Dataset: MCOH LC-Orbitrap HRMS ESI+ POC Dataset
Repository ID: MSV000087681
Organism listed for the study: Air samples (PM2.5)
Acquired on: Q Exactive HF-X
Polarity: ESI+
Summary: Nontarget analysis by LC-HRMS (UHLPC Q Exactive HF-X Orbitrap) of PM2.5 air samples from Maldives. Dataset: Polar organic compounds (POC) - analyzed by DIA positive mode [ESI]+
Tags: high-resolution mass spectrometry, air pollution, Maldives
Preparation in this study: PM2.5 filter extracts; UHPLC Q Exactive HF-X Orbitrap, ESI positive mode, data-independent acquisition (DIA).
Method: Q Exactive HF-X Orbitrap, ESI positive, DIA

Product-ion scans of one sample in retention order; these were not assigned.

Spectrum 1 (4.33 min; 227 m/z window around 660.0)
++ (5-20%) | 621.385, 600.405, 164.921, 136.062, 112.896, 111.044, 101.118, 91.063, 59.061, 55.055
+++ (20-50%) | 599.402, 182.154, 83.093
++++ (above 50% of base peak) | 100.116

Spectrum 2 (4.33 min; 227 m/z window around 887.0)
+++ (20-50%) | 299.062, 239.095, 167.055, 164.921, 152.057, 145.050, 136.062, 114.893, 112.051, 96.925, 91.063, 85.035, 81.041
++++ (above 50% of base peak) | 112.896

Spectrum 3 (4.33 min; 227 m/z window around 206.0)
++ (5-20%) | 150.078, 116.986, 111.044, 95.065, 95.054, 83.068, 83.057, 82.073, 56.050
+++ (20-50%) | 98.979, 83.093, 59.061
++++ (above 50% of base peak) | 100.116, 55.055

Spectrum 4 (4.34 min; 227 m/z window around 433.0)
+ (below 5%) | 395.216, 373.234, 227.176, 111.044, 98.988
++ (5-20%) | 355.223, 337.212, 228.160, 101.118, 83.093, 59.061
+++ (20-50%) | 210.149, 55.055
++++ (above 50% of base peak) | 100.116

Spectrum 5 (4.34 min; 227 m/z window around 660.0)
++ (5-20%) | 600.405, 237.079, 164.921, 136.062, 112.896, 111.044, 101.118, 91.063, 59.061, 55.055
+++ (20-50%) | 599.402, 182.154, 83.093
++++ (above 50% of base peak) | 100.116

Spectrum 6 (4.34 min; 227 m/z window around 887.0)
+++ (20-50%) | 299.062, 180.895, 167.056, 152.057, 145.050, 136.062, 114.893, 112.051, 100.116, 96.925, 91.063, 88.985
++++ (above 50% of base peak) | 164.921, 112.896

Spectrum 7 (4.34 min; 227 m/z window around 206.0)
++ (5-20%) | 150.078, 111.044, 96.049, 95.065, 95.054, 83.068, 82.073, 56.050, 55.018
+++ (20-50%) | 98.979, 83.093, 59.061
++++ (above 50% of base peak) | 100.116, 55.055

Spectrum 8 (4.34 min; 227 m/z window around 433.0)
+ (below 5%) | 395.216, 373.234, 227.176, 98.988, 83.057
++ (5-20%) | 355.223, 337.212, 228.160, 101.118, 83.093, 59.061
+++ (20-50%) | 210.149, 55.055
++++ (above 50% of base peak) | 100.116

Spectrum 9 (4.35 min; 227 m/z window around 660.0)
++ (5-20%) | 600.405, 210.149, 164.921, 152.057, 136.062, 112.896, 111.044, 91.063, 59.061, 55.055
+++ (20-50%) | 599.402, 182.154, 83.093
++++ (above 50% of base peak) | 100.116

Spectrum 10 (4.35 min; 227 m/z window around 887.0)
+++ (20-50%) | 299.062, 167.056, 164.921, 152.057, 145.050, 136.062, 114.893, 112.051, 100.116, 96.925, 91.063, 85.035, 73.047
++++ (above 50% of base peak) | 112.896

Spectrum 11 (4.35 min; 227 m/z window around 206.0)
++ (5-20%) | 150.078, 98.979, 95.065, 95.054, 89.066, 83.068, 83.057, 82.073, 55.018, 53.039
+++ (20-50%) | 83.093, 59.061
++++ (above 50% of base peak) | 100.116, 55.055

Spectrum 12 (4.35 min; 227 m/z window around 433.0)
+ (below 5%) | 395.216, 373.234, 227.176, 111.044, 98.988
++ (5-20%) | 355.223, 337.212, 228.160, 101.118, 83.093, 59.061
+++ (20-50%) | 210.149, 55.055
++++ (above 50% of base peak) | 100.116
